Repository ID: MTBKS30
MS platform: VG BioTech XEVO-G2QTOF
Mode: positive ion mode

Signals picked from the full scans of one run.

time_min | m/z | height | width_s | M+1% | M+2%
1.83 | 322.115 | 1.5e2 | 4 | - | -
1.83 | 170.041 | 1.2e2 | 3 | - | -
1.84 | 171.993 | 1.2e2 | 2 | - | -
1.84 | 322.100 | 2.7e2 | 1 | - | -
1.85 | 130.968 | 3.1e2 | 8 | - | -
1.85 | 157.010 | 2.9e2 | 4 | - | -
1.85 | 147.031 | 1.6e2 | 4 | - | -
1.85 | 291.956 | 1.3e2 | 2 | - | -
1.86 | 136.060 | 1.8e2 | 2 | - | -
1.86 | 335.943 | 1.5e2 | 6 | - | -
1.86 | 307.584 | 1.2e2 | 1 | - | -
1.86 | 198.146 | 1.8e2 | 4 | - | -
1.86 | 181.050 | 1.1e2 | 5 | - | -
1.87 | 141.958 | 3.6e2 | 3 | - | -
1.87 | 176.037 | 2.4e2 | 5 | - | -
1.87 | 133.103 | 3.2e2 | 5 | - | -
1.87 | 310.055 | 2.5e2 | 5 | - | -
1.87 | 87.101 | 1.6e2 | 6 | - | -
1.87 | 169.979 | 1.5e2 | 5 | - | -
1.90 | 259.084 | 1.2e2 | 5 | - | -
1.90 | 356.135 | 1.1e2 | 3 | - | -
1.91 | 176.090 | 1.2e2 | 5 | - | -
1.91 | 284.100 | 2.4e2 | 4 | - | -
1.91 | 186.069 | 2.2e2 | 4 | - | -
1.91 | 201.162 | 1.5e2 | 4 | - | -
1.91 | 158.000 | 1.2e2 | 4 | - | -
1.91 | 259.069 | 1.1e2 | 4 | - | -
1.92 | 203.179 | 3.0e2 | 4 | - | -
1.92 | 157.014 | 2.3e2 | 2 | - | -
1.92 | 405.097 | 1.9e2 | 2 | - | -
1.92 | 145.051 | 1.8e2 | 5 | - | -
1.92 | 308.093 | 2.2e2 | 1 | - | -
1.92 | 128.945 | 1.5e2 | 4 | - | -
1.93 | 201.172 | 3.9e2 | 2 | - | -
1.93 | 186.954 | 2.4e2 | 6 | - | -
1.93 | 267.097 | 1.3e2 | 3 | - | -
1.93 | 142.123 | 3.5e2 | 5 | - | -
1.93 | 203.185 | 2.1e2 | 2 | - | -
1.93 | 187.079 | 1.8e2 | 3 | - | -
1.93 | 171.994 | 1.6e2 | 2 | - | -
1.93 | 140.102 | 1.4e2 | 2 | - | -
1.94 | 476.124 | 1.9e2 | 2 | - | -
1.95 | 202.952 | 4.1e2 | 7 | - | -
1.95 | 229.154 | 2.5e2 | 3 | - | -
1.95 | 113.963 | 1.9e2 | 3 | - | -
1.95 | 147.026 | 1.6e2 | 2 | - | -
1.95 | 111.008 | 1.2e2 | 8 | - | -
1.95 | 129.008 | 1.1e2 | 1 | - | -
1.96 | 110.020 | 2.2e2 | 3 | - | -
1.96 | 230.986 | 1.3e2 | 3 | - | -
1.96 | 176.032 | 1.2e2 | 2 | - | -
1.96 | 310.062 | 2.2e2 | 4 | - | -
1.96 | 127.039 | 2.1e2 | 3 | - | -
1.96 | 139.003 | 3.0e2 | 1 | - | -
1.96 | 182.986 | 2.2e2 | 2 | - | -
1.96 | 151.038 | 1.8e2 | 3 | - | -
1.97 | 325.145 | 3.9e2 | 3 | - | -
1.97 | 476.115 | 2.8e2 | 1 | - | -
1.97 | 116.053 | 2.8e2 | 2 | - | -
1.97 | 166.087 | 2.4e2 | 2 | - | -
1.97 | 291.085 | 2.4e2 | 2 | - | -
1.97 | 241.158 | 2.0e2 | 3 | - | -
1.97 | 75.025 | 1.3e2 | 2 | - | -
1.97 | 325.131 | 3.2e2 | 2 | - | -
1.97 | 292.050 | 2.6e2 | 3 | - | -
1.97 | 171.987 | 1.4e2 | 2 | - | -
1.97 | 146.064 | 1.3e2 | 2 | - | -
1.97 | 128.949 | 3.5e2 | 1 | - | -
1.97 | 160.095 | 1.6e2 | 1 | - | -
1.97 | 157.018 | 1.2e2 | 2 | - | -
1.97 | 146.055 | 1.1e2 | 1 | - | -
1.98 | 111.020 | 2.4e2 | 1 | - | -
1.98 | 476.126 | 1.8e2 | 1 | - | -
1.98 | 258.143 | 1.3e2 | 1 | - | -
1.98 | 98.985 | 2.0e2 | 1 | - | -
1.98 | 204.983 | 2.0e2 | 1 | - | -
1.98 | 188.090 | 1.3e2 | 3 | - | -
1.98 | 141.955 | 3.9e2 | 3 | - | -
1.98 | 128.953 | 3.5e2 | 1 | - | -
1.98 | 188.094 | 2.5e2 | 1 | - | -
1.98 | 146.059 | 2.5e2 | 2 | - | -
1.98 | 157.011 | 2.0e2 | 1 | - | -
1.98 | 179.068 | 1.5e2 | 1 | - | -
1.98 | 189.123 | 1.2e2 | 3 | - | -
1.98 | 289.056 | 1.2e2 | 1 | - | -
1.98 | 349.084 | 1.1e2 | 1 | - | -
1.99 | 302.089 | 2.2e2 | 3 | - | -
1.99 | 167.055 | 1.8e2 | 1 | - | -
1.99 | 308.099 | 1.2e2 | 1 | - | -
1.99 | 202.952 | 3.5e2 | 7 | - | -
1.99 | 186.953 | 1.9e2 | 3 | - | -
1.99 | 237.088 | 1.7e2 | 1 | - | -
1.99 | 116.056 | 1.4e2 | 2 | - | -
1.99 | 111.045 | 1.4e2 | 1 | - | -
1.99 | 476.115 | 1.3e2 | 1 | - | -
1.99 | 99.082 | 1.1e2 | 1 | - | -
2.00 | 186.957 | 2.8e2 | 1 | - | -
2.00 | 308.089 | 1.9e2 | 2 | - | -
2.00 | 209.094 | 1.3e2 | 1 | - | -
2.00 | 120.082 | 1.3e2 | 3 | - | -
2.00 | 169.978 | 2.0e2 | 2 | - | -
2.00 | 182.986 | 2.0e2 | 2 | - | -
2.00 | 291.096 | 1.3e2 | 2 | - | -
2.00 | 251.141 | 1.2e2 | 2 | - | -
2.00 | 113.960 | 1.2e2 | 1 | - | -
2.00 | 128.949 | 3.0e2 | 6 | - | -
2.00 | 110.022 | 2.0e2 | 1 | - | -
2.00 | 476.132 | 1.9e2 | 1 | - | -
2.00 | 259.070 | 1.5e2 | 1 | - | -
2.00 | 129.022 | 2.8e2 | 2 | - | -
2.00 | 138.089 | 1.6e2 | 1 | - | -
2.01 | 139.009 | 2.1e2 | 1 | - | -
2.01 | 114.055 | 1.9e2 | 2 | - | -
2.01 | 162.058 | 1.7e2 | 1 | - | -
2.01 | 113.061 | 1.1e2 | 2 | - | -
2.01 | 147.026 | 1.9e2 | 1 | - | -
2.02 | 139.000 | 2.7e2 | 1 | - | -
2.02 | 310.057 | 1.8e2 | 3 | - | -
2.02 | 127.041 | 1.6e2 | 1 | - | -
2.02 | 123.041 | 1.2e2 | 2 | - | -
2.02 | 292.051 | 3.0e2 | 2 | - | -
2.02 | 308.094 | 2.1e2 | 2 | - | -
2.02 | 171.995 | 1.6e2 | 4 | - | -
2.02 | 292.056 | 1.5e2 | 3 | - | -
2.03 | 282.148 | 2.5e2 | 1 | - | -
2.03 | 166.085 | 2.7e2 | 6 | - | -
2.03 | 147.932 | 1.6e2 | 1 | - | -
2.04 | 152.045 | 1.9e2 | 1 | - | -
2.04 | 163.058 | 1.6e2 | 4 | - | -
2.04 | 308.100 | 1.3e2 | 3 | - | -
2.04 | 147.029 | 1.2e2 | 4 | - | -
2.04 | 319.047 | 2.3e2 | 4 | 32 | -
2.04 | 85.027 | 2.0e2 | 4 | - | -
2.04 | 132.103 | 1.5e2 | 3 | - | -
2.04 | 98.983 | 1.5e2 | 4 | - | -
2.04 | 371.158 | 1.4e2 | 1 | - | -
2.04 | 141.964 | 1.3e2 | 2 | - | -
2.04 | 310.201 | 1.2e2 | 1 | - | -
2.04 | 144.065 | 1.2e2 | 4 | - | -
2.04 | 318.044 | 2.7e2 | 2 | - | -
2.04 | 176.075 | 1.5e2 | 1 | - | -
2.05 | 153.043 | 1.8e2 | 3 | - | -
2.05 | 97.029 | 1.3e2 | 5 | - | -
2.05 | 209.093 | 3.7e2 | 5 | - | -
2.05 | 476.125 | 2.9e2 | 3 | - | -
2.05 | 582.172 | 2.2e2 | 3 | - | -
2.05 | 172.552 | 1.3e2 | 4 | - | -
2.06 | 371.140 | 2.8e2 | 4 | - | -
2.06 | 318.037 | 2.6e2 | 5 | - | -
2.06 | 233.984 | 2.6e2 | 4 | - | -
2.06 | 582.160 | 2.4e2 | 4 | - | -
2.06 | 166.090 | 2.2e2 | 4 | - | -
2.06 | 285.082 | 1.2e2 | 3 | - | -
2.08 | 202.950 | 3.2e2 | 3 | - | -
2.08 | 292.045 | 3.0e2 | 4 | - | -
2.08 | 132.100 | 1.6e2 | 5 | - | -
2.08 | 186.952 | 1.5e2 | 3 | - | -
2.08 | 85.065 | 1.4e2 | 4 | - | -
2.09 | 286.144 | 2.9e2 | 3 | - | -
2.09 | 287.109 | 2.4e2 | 4 | - | -
2.09 | 305.085 | 2.1e2 | 3 | - | -
2.09 | 310.063 | 2.0e2 | 3 | - | -
2.09 | 171.987 | 1.6e2 | 3 | - | -
2.09 | 251.141 | 1.9e2 | 3 | - | -
2.09 | 195.111 | 1.5e2 | 2 | - | -
2.10 | 113.059 | 1.5e2 | 6 | - | -
2.10 | 129.014 | 2.6e2 | 1 | - | -
2.10 | 169.976 | 2.1e2 | 8 | - | -
2.10 | 201.955 | 1.3e2 | 2 | - | -
2.10 | 158.003 | 1.2e2 | 3 | - | -
2.10 | 538.126 | 2.9e2 | 2 | - | -
2.10 | 186.959 | 2.6e2 | 2 | - | -
2.10 | 210.078 | 2.5e2 | 2 | - | -
2.10 | 304.089 | 2.0e2 | 1 | - | -
2.10 | 128.947 | 1.8e2 | 4 | - | -
2.10 | 151.074 | 1.8e2 | 1 | - | -
2.10 | 310.184 | 2.5e2 | 5 | - | -
2.11 | 271.074 | 2.4e2 | 1 | - | -
2.11 | 209.043 | 2.8e2 | 4 | - | -
2.11 | 200.091 | 1.7e2 | 1 | - | -
2.11 | 160.095 | 1.4e2 | 4 | - | -
2.11 | 139.038 | 1.3e2 | 2 | - | -
2.11 | 113.965 | 1.2e2 | 10 | - | -
2.11 | 352.233 | 3.5e2 | 3 | - | -
2.11 | 131.071 | 2.3e2 | 1 | - | -
2.11 | 110.019 | 2.0e2 | 6 | - | -
2.12 | 182.119 | 1.3e2 | 1 | - | -
2.12 | 311.125 | 2.3e2 | 3 | - | -
2.12 | 182.985 | 1.9e2 | 6 | - | -
2.13 | 382.184 | 2.8e2 | 4 | - | -
2.13 | 225.090 | 1.5e2 | 3 | - | -
2.13 | 345.143 | 3.1e2 | 2 | - | -
2.13 | 111.020 | 2.0e2 | 3 | - | -
2.13 | 271.075 | 2.0e2 | 2 | - | -
2.13 | 292.051 | 1.9e2 | 2 | - | -
2.13 | 287.143 | 1.3e2 | 2 | - | -
2.14 | 460.217 | 3.5e2 | 3 | - | -
2.14 | 154.989 | 1.2e2 | 1 | - | -
2.14 | 150.073 | 2.4e2 | 4 | - | -
2.14 | 190.111 | 2.3e2 | 3 | - | -
